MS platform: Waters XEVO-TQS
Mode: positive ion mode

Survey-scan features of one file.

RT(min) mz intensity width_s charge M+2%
6.91 606.104 7.3e6 51 - -
6.91 446.589 6.7e6 161 - -
6.96 579.092 7.2e6 161 - -
6.96 666.848 7.0e6 180 - -
6.96 563.986 6.3e6 66 - -
6.96 562.642 6.0e6 47 - -
7.01 584.661 8.6e6 51 - -
7.01 562.065 8.4e6 92 - -
7.01 534.733 8.0e6 196 - -
7.01 535.245 7.4e6 111 - -
7.01 401.715 7.2e6 209 - -
7.01 607.960 6.5e6 57 - -
7.01 326.113 5.8e6 38 - -
7.01 540.622 5.7e6 25 - -
7.07 622.875 8.0e6 221 - -
7.07 534.925 6.5e6 41 - -
7.12 754.538 1.0e7 516 - -
7.12 562.578 9.1e6 51 - -
7.12 622.810 8.6e6 199 - -
7.12 623.259 7.4e6 228 - -
7.12 564.306 7.1e6 63 - -
7.12 608.024 6.9e6 142 - -
7.12 754.795 6.6e6 130 - -
7.17 118.305 1.7e7 183 - -
7.17 118.369 1.3e7 266 - -
7.17 797.935 1.0e7 645 - -
7.17 520.138 6.5e6 44 - -
7.17 118.433 6.4e6 19 - -
7.17 798.831 6.3e6 25 - -
7.17 711.462 6.2e6 57 - -
7.22 606.296 9.2e6 142 - -
7.22 754.730 9.0e6 79 - -
7.22 628.443 8.9e6 234 - -
7.22 608.152 8.6e6 275 - -
7.22 711.334 8.5e6 335 - -
7.22 628.251 8.1e6 35 - -
7.22 623.067 7.3e6 250 - -
7.22 474.434 6.8e6 79 - -
7.28 606.168 8.5e6 89 - -
7.28 496.262 8.0e6 25 - -
7.28 496.326 7.6e6 114 - -
7.28 239.818 7.3e6 28 - -
7.33 578.900 7.7e6 149 - -
7.33 622.938 7.3e6 117 - -
7.33 667.168 7.3e6 130 - -
7.33 563.922 7.0e6 63 - -
7.33 474.370 6.9e6 101 - -
7.33 798.895 6.1e6 22 - -
7.33 539.790 5.8e6 25 - -
7.38 401.779 9.3e6 370 - -
7.38 539.918 7.4e6 35 - -
7.43 798.703 8.3e6 177 - -
7.43 540.110 7.1e6 108 - -
7.43 667.296 6.7e6 28 - -
7.43 496.454 6.5e6 19 - -
7.43 651.934 6.2e6 57 - -
7.49 518.090 7.2e6 117 - -
7.49 534.861 7.0e6 85 - -
7.49 388.208 6.8e6 22 - -
7.54 628.315 7.2e6 123 - -
7.54 752.426 7.0e6 70 - -
7.54 667.360 6.9e6 98 - -
7.54 608.408 6.8e6 133 - -
7.54 520.075 6.3e6 38 - -
7.54 490.693 5.9e6 35 - -
7.59 534.669 1.0e7 307 - -
7.59 797.871 9.6e6 418 - -
7.59 579.156 8.1e6 234 - -
7.59 623.323 6.5e6 168 - -
7.59 583.957 5.5e6 19 - -
7.65 533.645 9.7e6 373 - -
7.65 628.443 8.6e6 92 - -
7.65 518.474 7.2e6 51 - -
7.65 652.062 7.1e6 111 - -
7.65 755.371 6.2e6 22 - -
7.65 584.021 5.6e6 38 - -
7.70 118.113 2.1e7 310 - -
7.70 754.602 9.4e6 326 - -
7.70 539.982 7.0e6 28 - -
7.70 651.870 6.7e6 60 - -
7.70 667.040 6.3e6 108 - -
7.75 117.985 1.9e7 272 - -
7.75 564.178 8.3e6 168 - -
7.75 520.202 6.1e6 41 - -
7.80 540.558 8.1e6 35 - -
7.80 562.065 8.0e6 101 - -
7.80 540.494 7.7e6 101 - -
7.80 474.242 7.1e6 57 - -
7.80 118.433 6.8e6 35 - -
7.80 650.398 6.4e6 28 - -
7.86 117.729 1.3e7 364 - -
7.86 578.772 8.3e6 228 - -
7.86 623.002 7.9e6 199 - -
7.86 666.976 7.2e6 168 - -
7.86 534.989 6.0e6 82 - -
7.91 118.241 2.0e7 291 - -
7.91 117.921 1.9e7 307 - -
7.91 117.857 1.7e7 256 - -
7.91 117.793 1.6e7 266 - -
7.91 117.665 1.2e7 310 - -
